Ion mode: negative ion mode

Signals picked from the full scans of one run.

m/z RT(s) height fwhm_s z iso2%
1046.606 1040 9.1e0 3 - -
114.931 1041 1.7e1 12 - -
486.287 1041 1.2e1 5 - -
263.162 1041 2.5e1 10 - -
920.667 1041 1.3e1 4 - -
265.150 1041 9.8e0 6 - -
739.575 1041 9.1e0 6 - -
749.500 1041 6.1e0 5 - -
715.521 1042 8.1e0 4 - -
681.520 1042 3.9e1 5 - -
407.273 1042 1.9e1 7 - -
733.493 1042 6.1e0 5 - -
201.854 1043 3.6e1 7 - -
145.923 1043 1.3e1 8 - -
195.805 1043 1.3e1 4 - -
325.184 1043 2.8e1 6 - -
395.255 1043 9.1e0 7 - -
805.594 1044 2.3e1 7 - -
219.828 1044 1.4e1 7 - -
120.898 1044 1.4e1 6 - -
645.516 1044 9.1e0 6 - -
160.922 1044 6.4e0 5 - -
849.625 1044 6.1e0 6 - -
236.818 1044 2.9e1 5 - -
572.427 1044 2.6e1 17 - -
132.898 1044 2.2e1 4 - -
926.215 1045 2.1e1 11 - -
293.180 1045 1.6e1 5 - -
1001.257 1045 1.3e1 8 - -
168.991 1045 1.3e1 3 - -
138.892 1045 7.1e0 4 - -
222.842 1045 2.1e1 3 - -
326.181 1045 1.0e1 2 - -
859.623 1045 5.1e0 4 - -
169.871 1045 5.1e0 3 - -
184.862 1046 2.1e1 7 - -
197.807 1046 1.7e1 8 - -
684.493 1046 1.4e1 4 - -
901.671 1046 1.3e1 3 - -
101.931 1046 4.1e1 8 - -
236.813 1046 2.8e1 3 - -
1352.019 1047 8.1e0 4 - -
915.657 1047 1.8e1 6 - -
709.552 1047 1.5e1 4 - -
114.931 1047 1.1e1 4 - -
743.465 1047 4.1e0 6 - -
321.216 1048 1.0e1 3 - -
681.494 1048 3.0e1 4 - -
265.140 1048 1.0e1 4 - -
145.924 1048 9.1e0 6 - -
820.516 1049 1.4e1 2 - -
132.900 1049 2.7e1 5 - -
263.161 1049 2.5e1 3 - -
915.640 1049 2.4e1 6 1 -
573.420 1049 1.5e1 6 - -
713.519 1050 2.2e1 4 - -
137.893 1050 1.9e1 11 - -
789.197 1050 1.1e1 5 - -
220.818 1050 2.3e1 7 - -
277.145 1050 7.1e0 7 - -
763.552 1051 1.8e1 6 - -
137.889 1051 1.4e1 4 - -
727.513 1051 9.1e0 4 - -
162.833 1051 6.1e0 4 - -
451.332 1052 4.3e1 2 - -
325.181 1052 2.9e1 9 - -
805.606 1052 2.7e1 6 1 -
182.986 1052 1.4e1 6 - -
737.581 1052 1.4e1 7 - -
176.840 1052 1.1e1 8 - -
712.507 1052 9.1e0 6 - -
927.229 1052 8.1e0 6 - -
791.214 1052 6.1e0 4 - -
720.503 1052 4.1e0 5 - -
120.895 1052 1.6e1 5 - -
201.857 1053 4.2e1 9 - -
263.162 1053 2.9e1 4 - -
915.629 1053 2.2e1 4 - -
885.661 1053 2.0e1 5 1 -
653.492 1053 1.8e1 3 - -
220.822 1053 1.6e1 3 - -
202.858 1053 1.3e1 6 - -
178.838 1053 1.3e1 3 - -
162.841 1053 1.0e1 4 - -
925.212 1054 2.3e1 7 - -
118.928 1054 1.8e1 5 - -
235.816 1054 1.7e1 6 - -
437.337 1054 1.7e1 6 - -
102.931 1055 2.1e1 4 - -
465.215 1055 5.7e0 4 - -
142.931 1055 5.1e0 5 - -
201.853 1055 2.6e1 3 - -
653.503 1055 1.8e1 4 - -
225.795 1056 3.3e1 4 - -
691.527 1056 3.2e1 4 - -
141.921 1056 1.7e1 7 - -
127.900 1056 1.5e1 3 - -
877.596 1056 7.5e0 3 - -
130.928 1056 6.1e0 5 - -
887.659 1057 1.3e1 4 - -
125.929 1057 2.6e1 5 - -
915.649 1057 2.3e1 7 - -
530.434 1057 1.8e1 5 - -
316.737 1057 8.1e0 4 - -
713.505 1058 1.9e1 4 - -
222.843 1058 1.7e1 6 - -
573.172 1058 1.4e1 11 - -
685.503 1058 3.2e1 3 - -
349.232 1058 1.5e1 4 - -
713.518 1058 1.4e1 8 - -
765.585 1058 1.2e1 4 - -
657.432 1058 8.1e0 6 - -
321.202 1058 5.1e0 4 - -
465.338 1059 3.9e1 6 - -
150.888 1059 1.5e1 3 - -
682.502 1059 9.4e0 5 - -
212.833 1059 2.1e1 5 - -
160.916 1059 1.3e1 8 - -
218.826 1059 1.2e1 5 - -
683.487 1060 2.2e1 4 - -
805.617 1060 3.0e1 9 1 -
916.655 1060 1.9e1 7 - -
263.162 1061 2.7e1 10 - -
887.635 1061 1.3e1 4 - -
572.423 1061 2.2e1 6 - -
685.512 1061 1.9e1 3 - -
137.890 1062 2.2e1 7 - -
719.463 1063 4.6e1 4 - -
473.246 1063 2.2e1 5 - -
223.795 1063 2.1e1 3 - -
139.941 1063 1.4e1 6 - -
871.648 1063 9.1e0 3 - -
886.679 1063 8.5e0 3 - -
759.582 1063 9.1e0 6 - -
125.898 1064 2.6e1 5 - -
765.573 1064 1.2e1 4 - -
493.359 1065 1.0e1 3 - -
150.889 1066 1.8e1 6 - -
139.950 1066 1.0e1 6 - -
670.501 1066 1.7e1 5 - -
120.897 1066 1.3e1 6 - -
212.828 1066 1.0e1 2 - -
1014.604 1066 9.1e0 3 - -
572.433 1067 2.8e1 6 - -
123.903 1067 4.1e1 5 - -
216.835 1067 2.5e1 4 - -
118.927 1067 1.0e1 8 - -
190.833 1072 4.0e1 5 - -
118.901 1072 3.6e1 3 - -
262.766 1073 4.8e1 3 - -
242.796 1073 3.5e1 4 - -
122.891 1073 2.7e1 4 - -
114.933 1073 1.8e1 3 - -
130.873 1073 1.6e1 5 - -
360.715 1074 3.4e1 2 - -
205.838 1074 2.8e1 4 - -
159.859 1074 1.8e1 6 - -
157.860 1074 3.0e1 4 - -
129.868 1075 3.2e1 7 - -
181.837 1075 2.5e1 4 - -
122.894 1075 2.5e1 5 - -
112.984 1076 3.7e1 2 - -
100.935 1076 3.5e1 3 - -
414.748 1076 3.0e1 5 - -
170.872 1076 3.8e1 6 - -
135.904 1076 3.1e1 5 - -
638.620 1076 2.7e1 4 - -
117.931 1076 2.3e1 6 - -
696.563 1076 1.3e1 6 - -
523.681 1077 2.3e1 4 - -
562.678 1077 3.1e1 4 - -
683.619 1077 2.9e1 5 - -
625.644 1077 2.3e1 5 - -
123.902 1077 1.9e1 5 - -
705.566 1077 1.2e1 3 - -
531.679 1078 4.5e1 6 - -
706.606 1078 2.3e1 8 - -
186.877 1078 2.1e1 3 - -
101.933 1078 1.9e1 4 - -
183.013 1078 1.6e1 4 - -
421.790 1078 3.7e1 4 - -
134.872 1078 3.2e1 4 - -
364.795 1078 2.9e1 4 - -
103.920 1078 2.7e1 13 - -
527.685 1078 2.6e1 5 - -
164.845 1078 2.2e1 4 - -
171.873 1078 2.0e1 4 - -
675.606 1078 1.9e1 9 - -
144.898 1078 8.1e0 3 - -
560.677 1079 4.1e1 5 - -
605.661 1079 2.7e1 6 - -
760.565 1079 1.5e1 5 - -
145.930 1079 4.5e1 11 - -
689.600 1079 2.5e1 3 - -
455.767 1079 2.2e1 3 - -
375.781 1079 2.0e1 5 - -
534.699 1079 1.8e1 10 - -
664.600 1079 1.5e1 8 - -
716.613 1080 4.0e1 5 - -
182.894 1080 2.7e1 3 - -
